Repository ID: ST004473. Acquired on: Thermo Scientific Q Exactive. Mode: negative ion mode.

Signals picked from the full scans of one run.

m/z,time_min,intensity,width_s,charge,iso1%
106.041,1.15,5.6e5,3,-,-
115.040,1.50,7.1e5,9,-,-
115.040,1.65,7.1e5,5,-,-
115.040,1.71,6.5e5,30,-,-
265.148,1.94,1.2e6,10,-,-
293.180,1.94,4.8e5,9,1,13
339.200,1.97,1.5e6,9,1,17
485.283,1.97,7.5e5,8,1,26
325.185,1.98,2.4e6,9,1,20
311.169,1.99,2.3e6,9,1,18
297.153,2.00,8.4e5,9,1,16
315.137,2.00,5.3e5,7,1,15
126.905,2.05,1.3e6,15,-,-
248.080,2.18,4.5e5,6,2,24
246.008,2.24,6.6e5,6,1,8
303.233,2.29,6.0e5,5,1,21
248.024,2.31,4.7e6,6,1,8
283.264,2.32,3.8e7,5,1,19
281.249,2.33,2.3e6,6,1,17
146.966,2.33,1.2e6,23,-,-
279.233,2.33,9.7e5,5,1,18
388.156,2.33,5.3e5,8,1,26
255.233,2.35,4.3e7,6,1,17
695.313,2.41,1.9e6,7,1,36
627.521,2.41,1.4e6,8,1,39
227.202,2.41,1.0e6,5,1,15
299.202,2.41,7.4e5,5,1,18
655.552,2.42,4.5e5,8,1,42
165.041,2.47,6.8e5,8,-,-
205.160,2.49,2.1e6,6,1,15
221.082,2.49,1.4e6,6,1,12
129.056,2.50,1.3e6,7,1,6
165.041,2.51,1.2e6,3,1,5
283.080,2.51,7.0e5,6,1,17
437.240,2.52,2.8e6,7,-,-
313.079,2.52,1.1e6,5,-,-
110.976,2.52,1.0e6,4,-,-
445.353,2.53,3.2e6,7,1,29
420.250,2.53,7.4e5,3,1,20
301.166,2.53,4.5e5,6,-,-
403.307,2.54,6.6e6,9,1,21
417.049,2.54,2.5e6,2,1,22
357.301,2.54,1.1e6,8,-,-
417.590,2.54,8.2e5,2,-,-
389.533,2.54,6.6e5,3,-,-
418.052,2.54,6.2e5,8,-,-
361.188,2.54,5.3e5,5,-,-
417.322,2.55,3.4e8,8,1,26
283.264,2.55,3.0e7,9,1,18
374.245,2.55,2.2e7,7,1,20
434.266,2.55,1.7e7,6,1,22
389.048,2.55,2.4e6,3,-,-
417.053,2.55,2.2e6,3,1,25
239.060,2.55,1.7e6,7,1,6
223.028,2.55,1.2e6,8,1,4
438.243,2.55,7.5e5,7,-,-
421.300,2.55,7.2e5,8,-,-
115.040,2.55,6.3e5,28,-,-
417.595,2.56,2.4e6,6,1,26
110.976,2.56,1.2e6,3,-,-
454.171,2.56,8.8e5,6,1,24
80.917,2.57,1.5e7,8,-,-
78.919,2.57,1.2e7,9,-,-
439.225,2.57,3.4e6,7,1,21
410.222,2.57,7.2e5,7,1,22
393.278,2.58,7.1e6,7,1,26
389.536,2.58,4.0e6,4,1,24
420.297,2.58,3.5e6,8,-,-
437.227,2.58,3.1e6,7,1,24
695.564,2.58,1.2e6,5,1,34
668.536,2.58,5.5e5,5,-,-
255.233,2.59,3.4e7,9,1,17
409.196,2.59,1.5e6,7,1,23
389.291,2.60,5.1e8,8,1,24
389.044,2.60,4.3e6,3,1,23
110.976,2.60,9.8e5,6,-,-
375.276,2.60,6.8e6,10,1,22
392.266,2.60,1.8e6,7,-,-
667.532,2.60,1.1e6,6,-,-
329.270,2.60,1.0e6,8,1,26
376.271,2.60,5.5e5,9,-,-
115.070,2.60,5.1e5,4,-,-
365.247,2.61,5.2e6,7,1,21
431.301,2.61,1.5e6,6,1,26
389.047,2.62,3.8e6,4,1,24
389.539,2.62,3.0e6,4,1,22
417.597,2.62,1.3e6,4,1,23
361.260,2.63,9.2e6,7,1,21
227.202,2.63,5.4e5,9,-,-
265.148,2.63,5.3e5,16,-,-
473.218,2.64,7.8e6,6,1,25
413.197,2.64,4.7e5,7,-,-
158.061,2.65,1.9e6,9,1,3
89.024,2.66,1.6e6,63,-,-
155.002,2.66,1.6e6,83,-,-
433.317,2.67,9.1e5,5,1,22
389.044,2.69,1.0e6,4,-,-
126.905,2.69,8.7e5,16,-,-
115.921,2.71,5.4e5,16,-,-
165.041,2.72,4.8e5,5,-,-
